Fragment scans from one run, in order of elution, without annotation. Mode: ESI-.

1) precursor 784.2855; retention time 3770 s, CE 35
  254.1866 178
  290.1248 77
  323.1644 85
  377.2280 109
  419.1089 177
  444.2523 119
  452.1420 84
  470.3740 179
  488.1859 737
  489.3057 121
  506.2167 999
  507.2101 252
  550.2578 135
  619.3610 101
  655.1832 140
  686.3039 97
  687.3041 95
  704.3353 141
  705.5380 101
  722.3655 95
  730.3354 134
  731.3050 81
  740.3378 839
  741.3682 362
  748.3123 363
  749.4368 204
  766.3146 697
  767.3328 391

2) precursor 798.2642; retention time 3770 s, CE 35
  254.1642 79
  323.1101 57
  327.2721 51
  341.2503 61
  380.2263 56
  383.3536 60
  419.1733 76
  426.2733 33
  444.3903 30
  452.1910 122
  460.1769 45
  462.3242 35
  470.2988 146
  471.4129 37
  486.2896 90
  488.1573 227
  504.2044 101
  506.2898 380
  582.0793 55
  669.3605 175
  718.3227 82
  736.5607 92
  744.1993 33
  753.2482 91
  754.4771 999
  762.2935 97
  779.8224 88
  780.4379 493

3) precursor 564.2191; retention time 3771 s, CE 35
  179.0052 48
  204.8922 25
  211.0479 28
  254.1834 43
  269.0261 359
  270.1467 353
  272.2184 54
  291.3485 27
  306.0988 247
  308.3675 31
  311.9554 37
  340.3002 29
  358.3524 45
  365.3779 122
  394.1765 28
  409.2458 141
  432.3394 228
  440.3474 93
  466.3340 98
  476.2623 26
  477.1831 34
  484.3046 999
  502.1917 55
  510.3216 124
  520.3353 823
  528.2628 154
  542.0099 24
  546.2142 451

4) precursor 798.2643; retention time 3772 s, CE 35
  254.0969 77
  323.1001 97
  326.9976 100
  341.1434 61
  377.2260 47
  383.3336 48
  408.2694 63
  419.2570 73
  426.3186 55
  452.2410 159
  460.1893 45
  470.3568 125
  471.2960 54
  486.2403 100
  488.2441 216
  504.3571 121
  506.1998 440
  582.1089 56
  615.1801 47
  633.2628 49
  669.3051 145
  700.4543 48
  718.3211 107
  736.2637 76
  753.4563 131
  754.3544 999
  762.3165 64
  780.2065 689

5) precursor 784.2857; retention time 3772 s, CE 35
  254.0860 207
  377.1840 150
  408.3238 72
  419.2994 237
  426.4299 127
  444.3778 209
  452.2969 112
  470.3020 145
  488.2421 617
  489.3019 240
  506.2104 999
  507.3034 404
  533.3916 78
  550.1372 88
  619.3497 186
  620.2892 129
  655.3564 103
  687.4031 99
  704.2593 93
  705.5631 184
  730.1535 126
  731.4319 265
  740.4005 690
  741.4083 724
  748.4184 298
  749.3958 245
  766.3374 584
  767.3551 587

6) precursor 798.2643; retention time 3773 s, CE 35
  254.0049 128
  323.1137 105
  327.2494 105
  341.1553 72
  377.1661 75
  419.1833 115
  426.2833 63
  444.2960 73
  452.1346 124
  470.1446 232
  471.1778 81
  486.2907 148
  488.2186 267
  489.2229 97
  504.2872 156
  506.2269 578
  507.2506 142
  582.2473 68
  600.1951 71
  669.3037 288
  670.3375 92
  718.3023 83
  754.3583 791
  755.4608 355
  762.3089 122
  763.4061 85
  780.2927 999
  781.3746 372

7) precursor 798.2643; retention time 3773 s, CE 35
  288.2602 64
  419.2357 172
  434.4019 63
  444.4767 82
  452.1805 127
  453.3077 86
  470.2932 194
  471.8063 120
  487.1900 72
  488.2861 409
  489.2347 122
  504.2188 86
  505.4304 124
  506.2208 999
  507.2375 205
  508.3977 74
  540.2195 239
  548.1193 122
  635.1255 98
  670.4957 86
  671.3486 198
  746.5116 83
  755.3998 107
  756.3036 471
  763.3348 67
  764.3538 266
  781.4183 422
  782.3136 890

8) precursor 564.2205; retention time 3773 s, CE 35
  205.0918 36
  269.1218 441
  270.0678 638
  272.0360 67
  275.2723 38
  288.0758 37
  306.0348 320
  312.2198 33
  358.3239 48
  365.3280 107
  383.2584 32
  394.3549 38
  401.4340 39
  409.2107 83
  419.3732 36
  420.1065 71
  422.2740 73
  424.3602 49
  431.4163 70
  432.1704 91
  440.2380 132
  466.2728 107
  484.3685 999
  502.2291 77
  510.3792 116
  520.3046 620
  528.2566 189
  546.1957 672

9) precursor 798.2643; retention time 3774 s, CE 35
  254.1177 185
  323.1809 134
  327.1875 110
  341.1917 116
  419.2057 144
  426.3726 77
  452.1019 193
  460.1390 89
  470.1172 297
  471.2841 92
  486.1949 139
  488.2109 260
  489.2615 133
  504.1588 258
  505.2230 99
  506.1934 571
  507.2870 193
  582.4014 86
  600.0549 78
  669.3475 400
  670.4094 129
  718.4567 87
  736.2545 125
  754.3629 848
  755.4084 743
  762.4200 99
  780.3116 999
  781.3171 653

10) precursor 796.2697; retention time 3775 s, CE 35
  252.0929 52
  254.1346 28
  256.0420 51
  324.0728 30
  325.2417 82
  341.2095 27
  377.1844 27
  383.0545 27
  390.3555 47
  408.4322 23
  416.9656 120
  426.3220 22
  447.4504 23
  462.2869 31
  470.1693 111
  472.2695 78
  486.2634 31
  504.3262 180
  506.3643 178
  522.3760 23
  651.2286 30
  662.2247 25
  667.2549 113
  716.3729 84
  734.1816 125
  752.4214 999
  760.4375 58
  778.2598 538

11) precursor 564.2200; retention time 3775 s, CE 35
  269.1585 310
  270.0789 472
  272.1881 130
  290.3095 28
  306.2006 144
  357.7849 62
  365.3873 85
  376.2875 53
  401.2805 28
  409.3013 56
  413.2088 25
  422.3833 24
  431.1652 31
  432.3214 130
  433.4673 24
  438.1468 23
  440.3242 141
  444.4639 42
  466.4429 148
  471.1970 27
  477.1374 43
  484.3177 999
  502.2376 76
  510.2426 96
  517.4142 24
  520.4469 492
  528.2698 115
  546.3211 379

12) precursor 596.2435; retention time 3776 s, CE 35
  179.0225 46
  237.2767 29
  253.2262 19
  254.1500 189
  272.1085 395
  288.0606 25
  291.1106 20
  306.0530 75
  307.9537 20
  323.1969 999
  340.0728 19
  358.2227 39
  376.1840 51
  407.4708 23
  412.0989 18
  431.3641 25
  457.7559 31
  467.2934 28
  503.3900 32
  524.5430 42
  534.3344 75
  546.1251 37
  550.1257 46
  552.2331 20
  564.4879 33
  575.5900 20
  578.2624 261
  579.1465 23

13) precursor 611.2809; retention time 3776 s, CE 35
  195.0121 63
  221.0394 207
  222.0062 192
  242.1160 319
  242.9927 115
  253.9635 106
  261.3149 82
  263.0273 110
  276.9643 220
  332.2280 90
  339.3297 90
  382.0944 100
  395.4423 116
  418.1957 175
  452.1675 72
  487.2643 165
  510.4568 67
  519.3354 83
  535.3168 901
  536.3732 999
  541.2740 72
  554.2498 112
  574.4858 136
  576.3736 103
  579.0544 200
  580.0469 337
  592.4621 102
  594.2496 629

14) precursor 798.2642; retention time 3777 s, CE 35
  254.1141 157
  272.2065 90
  323.2001 125
  327.1454 106
  341.3034 197
  383.3578 74
  419.2203 119
  434.1925 87
  452.1796 198
  470.2122 297
  471.3479 165
  486.3450 194
  488.2823 323
  489.3461 130
  504.3173 143
  505.2953 110
  506.2566 632
  507.2134 279
  582.2017 96
  669.2233 358
  670.4439 180
  719.4268 81
  737.4495 141
  754.3629 820
  755.3611 921
  763.2724 105
  780.3494 999
  781.3633 870

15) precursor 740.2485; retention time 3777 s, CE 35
  240.1519 106
  293.3232 108
  308.1630 60
  325.1448 86
  327.1442 114
  351.2588 91
  360.7658 113
  369.1908 157
  395.1514 82
  403.2184 305
  405.2519 999
  431.3459 85
  449.2540 295
  456.5368 61
  575.5695 56
  601.3628 77
  612.4352 106
  617.5502 81
  619.4283 58
  642.6659 58
  645.3155 103
  653.3730 113
  661.3050 178
  679.0118 214
  697.4437 887
  705.3426 109
  722.3552 93
  723.3110 236

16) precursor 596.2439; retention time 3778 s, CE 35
  179.0907 30
  210.1129 46
  252.2544 23
  254.1573 217
  272.1590 498
  286.1022 20
  291.1546 21
  293.2119 31
  306.1046 110
  308.2788 20
  323.2427 999
  324.2111 20
  358.2571 98
  361.9991 33
  386.1451 22
  431.2961 32
  449.3594 25
  467.5471 64
  533.3743 42
  534.2789 52
  546.1971 25
  551.1669 21
  560.3340 25
  564.4680 79
  569.5319 22
  573.7003 23
  577.4046 42
  578.2964 149

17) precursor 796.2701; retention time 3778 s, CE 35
  279.1261 24
  325.3284 61
  341.1956 37
  390.1105 52
  408.3806 30
  451.1058 41
  452.2917 61
  470.2353 58
  472.3101 50
  484.2178 71
  486.2021 86
  488.2191 37
  504.1556 87
  506.2308 47
  522.5652 28
  523.5568 52
  548.4488 26
  568.8336 35
  667.2485 96
  695.7137 38
  716.5275 92
  718.5253 49
  734.2767 54
  736.3142 55
  749.8015 46
  752.2635 999
  760.3437 38
  778.2037 514

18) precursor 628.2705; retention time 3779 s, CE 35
  179.1383 34
  210.2318 26
  254.0544 175
  272.1442 356
  275.2430 15
  291.0742 17
  308.3310 18
  355.2130 999
  433.2940 10
  467.2122 13
  482.1557 15
  499.2984 24
  505.8863 25
  565.5507 21
  578.2642 11
  582.3688 19
  584.6210 16
  595.2495 25
  596.2401 171
  610.2285 151
  611.7861 15

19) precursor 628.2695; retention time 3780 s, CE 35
  179.0605 14
  210.1924 14
  254.0714 169
  272.2166 366
  291.2661 17
  323.2137 16
  355.3221 999
  467.2730 31
  482.3884 12
  491.4549 14
  499.2354 39
  566.0920 14
  578.3989 57
  581.3284 16
  582.3194 12
  591.3217 15
  596.2949 167
  609.7409 63
  610.4022 119
  621.2680 14

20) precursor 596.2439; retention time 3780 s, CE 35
  179.1329 45
  210.0993 21
  254.1898 217
  272.0713 346
  274.2567 11
  289.8992 21
  306.1122 88
  320.9460 13
  323.2796 999
  338.2666 12
  358.1497 47
  445.3596 20
  457.1400 12
  467.2258 46
  477.4470 15
  484.4569 13
  497.4427 22
  499.3999 18
  500.2615 26
  512.2742 22
  533.9814 19
  546.3068 21
  550.7073 15
  552.4826 30
  560.1585 11
  564.2603 82
  575.5745 71
  578.1727 209

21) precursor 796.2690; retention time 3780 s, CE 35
  254.2070 36
  289.2545 32
  323.0952 52
  325.1379 27
  383.2434 44
  417.1763 42
  419.2368 27
  426.1769 29
  452.3964 62
  454.1672 35
  469.3260 47
  470.2926 57
  472.2228 36
  486.1965 69
  502.1004 28
  504.3594 127
  506.3483 113
  539.9399 32
  546.0733 56
  580.2881 34
  598.3867 30
  667.3618 47
  716.4752 54
  734.3030 30
  735.9077 70
  752.3776 999
  778.3104 431
  779.0644 28

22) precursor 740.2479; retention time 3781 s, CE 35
  254.1825 142
  290.1506 160
  306.2438 132
  308.1219 820
  352.3819 106
  438.2955 209
  441.2759 144
  466.2601 200
  480.2265 147
  510.1339 176
  559.2294 243
  560.4037 149
  564.0874 220
  588.3471 119
  594.2122 158
  604.2764 108
  618.3353 188
  622.2224 122
  642.5208 186
  660.3563 433
  662.3102 201
  678.3334 338
  680.2086 332
  686.2508 325
  695.8272 278
  696.4730 535
  704.2782 420
  722.2592 999

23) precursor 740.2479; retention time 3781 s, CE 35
  240.1540 132
  291.1843 44
  308.2569 89
  320.2394 64
  325.1820 54
  327.2675 116
  351.2496 153
  361.2014 52
  369.2857 179
  403.2010 415
  405.1807 713
  431.2184 56
  449.2353 152
  539.1821 45
  579.1216 62
  589.2368 46
  612.4623 71
  617.3784 57
  643.2124 60
  645.4173 43
  661.4042 105
  663.3094 55
  679.4199 127
  696.7498 208
  697.3826 999
  704.6885 58
  705.4417 110
  723.3690 355

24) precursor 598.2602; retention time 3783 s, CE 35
  179.0535 58
  192.1358 11
  210.0510 24
  252.9500 15
  254.0581 288
  272.2161 621
  273.1970 40
  274.2751 15
  292.9991 10
  306.2918 12
  308.1224 38
  308.9605 16
  323.1138 87
  324.3046 70
  325.1932 55
  376.1537 11
  389.3969 10
  437.2991 117
  469.0724 20
  492.2115 12
  499.7426 14
  500.3647 12
  548.2006 133
  552.2234 31
  565.3781 48
  566.2889 999
  579.5893 62
  580.2974 139

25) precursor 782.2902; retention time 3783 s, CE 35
  254.2188 270
  279.1909 79
  323.2307 123
  408.2406 82
  417.1991 81
  419.2340 143
  442.2180 143
  444.1459 91
  452.1458 272
  460.2690 110
  470.3548 149
  486.1815 448
  488.1240 334
  504.2391 576
  506.2646 568
  617.3461 106
  619.2709 91
  653.3474 194
  684.2413 231
  702.3134 79
  704.4390 220
  728.5333 208
  730.3524 201
  737.8210 119
  738.5302 620
  746.2940 235
  748.3312 302
  764.2653 999

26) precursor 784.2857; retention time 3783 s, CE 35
  254.0496 162
  377.3071 162
  378.0644 105
  383.1869 103
  419.4258 158
  420.2117 152
  421.2520 103
  444.2732 280
  445.1114 195
  471.2253 226
  488.1425 389
  489.3051 500
  490.3133 152
  506.1887 506
  507.2204 819
  508.2156 314
  620.0136 225
  656.3102 186
  687.3408 99
  705.4085 203
  731.3042 278
  732.3030 200
  741.3887 670
  742.4049 287
  749.3232 420
  750.3094 224
  767.3167 999
  768.2792 570

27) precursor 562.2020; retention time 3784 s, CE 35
  269.1506 287
  312.3463 37
  346.1272 17
  351.2042 17
  353.9216 25
  356.3486 18
  365.3509 19
  381.2864 32
  384.3182 36
  392.2422 105
  399.3058 37
  401.4693 32
  407.3696 34
  412.3009 20
  431.2665 55
  436.0952 28
  438.4602 48
  439.4229 27
  461.3171 31
  474.4056 61
  482.3465 374
  500.4884 92
  508.1755 20
  510.9750 22
  518.3029 653
  524.6851 22
  526.2788 43
  544.2901 999

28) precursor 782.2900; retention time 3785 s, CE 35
  254.0964 382
  323.2758 124
  341.1123 129
  383.3542 141
  390.3731 177
  408.1220 142
  419.2407 136
  434.1190 131
  442.2617 206
  444.2421 196
  452.3126 275
  470.2496 173
  486.1931 539
  488.2513 450
  504.3149 999
  506.2670 747
  548.4501 112
  617.3212 205
  619.2490 116
  653.3873 208
  702.5441 134
  704.5027 115
  730.3412 118
  738.4906 596
  746.2975 294
  748.4590 178
  763.8046 193
  764.4051 943

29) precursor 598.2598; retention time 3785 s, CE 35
  179.1629 26
  182.1032 13
  210.0925 34
  254.0665 386
  255.0185 29
  272.1476 590
  273.1771 18
  290.1223 19
  306.2009 12
  307.2077 12
  323.1879 18
  324.2925 112
  325.3248 128
  326.1398 20
  437.2819 72
  468.2386 11
  469.2349 28
  485.4282 10
  508.2505 14
  535.3140 11
  540.5084 10
  548.1651 92
  554.5579 11
  566.2610 999
  579.4177 14
  580.2095 145
  581.1589 11

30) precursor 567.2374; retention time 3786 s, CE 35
  178.9814 41
  180.1367 21
  210.1439 26
  254.1646 167
  254.9636 75
  272.2325 230
  273.1390 62
  290.0308 52
  306.1898 21
  308.0824 999
  309.0848 671
  363.4506 30
  381.2892 50
  441.5025 30
  471.2181 33
  481.4781 34
  487.4455 51
  489.5361 26
  505.3791 235
  507.0546 21
  520.9136 33
  521.5367 26
  523.3321 274
  530.9461 49
  535.4769 28
  539.9910 24
  549.0771 87
  550.1080 26

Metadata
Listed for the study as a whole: Petroselinum crispum, blank sample
MS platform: LTQ-FT (Thermo Fisher Scientific)
Sample: organism: Petroselinum crispum; treatment: cultivation shelf grown, 34S labeled; tissue: root; cultivar: Paramount
Title: LC-MS analysis of parsley
